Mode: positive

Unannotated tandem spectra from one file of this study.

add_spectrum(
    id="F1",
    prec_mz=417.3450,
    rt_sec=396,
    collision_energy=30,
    peak_mz=[99.9405, 116.8666, 119.0857, 120.0891, 121.0923, 143.9566, 352.8273, 417.3448],
    intensity=[34, 28, 543, 343, 73, 30, 31, 999]
)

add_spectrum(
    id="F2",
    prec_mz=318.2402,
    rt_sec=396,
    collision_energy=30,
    peak_mz=[59.0604, 67.9115, 83.8693, 99.9548, 151.9284, 160.9523, 167.0534, 204.2529, 209.2054, 231.0622, 257.9767, 270.2807, 284.0582, 313.0908, 318.2398],
    intensity=[27, 26, 26, 27, 25, 26, 29, 29, 41, 33, 30, 30, 33, 32, 999]
)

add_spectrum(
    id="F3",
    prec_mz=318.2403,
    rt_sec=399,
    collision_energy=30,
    peak_mz=[62.9205, 86.8664, 197.7858, 206.1511, 241.0849, 268.8246, 318.2400],
    intensity=[9, 9, 11, 14, 9, 9, 999]
)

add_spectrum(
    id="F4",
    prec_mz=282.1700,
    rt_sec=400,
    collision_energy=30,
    peak_mz=[57.0706, 68.9907, 80.0315, 82.1072, 90.9771, 169.0073, 177.0545, 209.0804, 282.1698],
    intensity=[353, 264, 258, 276, 425, 309, 999, 625, 778]
)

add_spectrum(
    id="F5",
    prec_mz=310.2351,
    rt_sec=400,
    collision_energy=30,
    peak_mz=[56.6810, 62.5564, 72.6220, 77.3294, 78.9014, 79.1489, 85.4698, 88.6386, 105.7198, 111.3576, 120.7063, 123.5518, 130.1995, 163.2415, 171.5945, 188.5471, 303.4936, 310.2349],
    intensity=[23, 29, 26, 27, 24, 26, 24, 30, 24, 28, 25, 29, 32, 32, 25, 27, 40, 999]
)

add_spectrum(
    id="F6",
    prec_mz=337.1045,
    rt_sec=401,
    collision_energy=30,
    peak_mz=[52.9194, 74.9846, 209.2012, 213.9422, 216.9397, 337.1042],
    intensity=[45, 46, 48, 50, 46, 999]
)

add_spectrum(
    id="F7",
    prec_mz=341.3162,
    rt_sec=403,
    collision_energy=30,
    peak_mz=[81.0704, 83.8952, 200.8228, 261.2212, 270.8546, 278.2472],
    intensity=[436, 425, 392, 771, 406, 999]
)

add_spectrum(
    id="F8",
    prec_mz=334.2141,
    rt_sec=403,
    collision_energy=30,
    peak_mz=[53.4698, 55.1264, 59.5057, 65.2239, 65.5194, 71.7353, 79.2071, 94.8485, 114.3860, 130.2859, 145.2427, 303.4977, 309.7771, 318.1639, 324.5791, 334.2147],
    intensity=[184, 215, 177, 235, 202, 203, 179, 251, 195, 204, 189, 271, 193, 211, 235, 999]
)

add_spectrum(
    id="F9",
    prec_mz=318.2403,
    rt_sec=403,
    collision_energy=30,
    peak_mz=[69.9398, 83.9082, 85.0144, 206.2564, 209.2006, 231.8956, 253.8412, 318.2399],
    intensity=[7, 7, 7, 9, 10, 9, 7, 999]
)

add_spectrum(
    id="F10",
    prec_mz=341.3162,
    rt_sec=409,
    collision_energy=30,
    peak_mz=[57.0088, 67.0549, 70.9853, 95.0860, 131.0852, 203.9135, 218.0045, 243.2103, 261.2203, 278.2474],
    intensity=[239, 262, 251, 352, 281, 259, 292, 316, 518, 999]
)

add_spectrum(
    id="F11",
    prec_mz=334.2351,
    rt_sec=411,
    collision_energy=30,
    peak_mz=[69.0465, 71.9753, 81.0192, 87.1129, 94.0268, 124.0366, 196.1861, 205.1439, 219.1554, 220.1305, 292.2395, 298.1629, 303.1090, 334.2339],
    intensity=[80, 100, 140, 89, 165, 102, 86, 999, 93, 91, 101, 101, 92, 121]
)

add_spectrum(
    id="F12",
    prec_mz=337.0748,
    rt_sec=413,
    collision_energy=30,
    peak_mz=[58.9162, 77.0359, 82.9347, 337.0743],
    intensity=[44, 46, 58, 999]
)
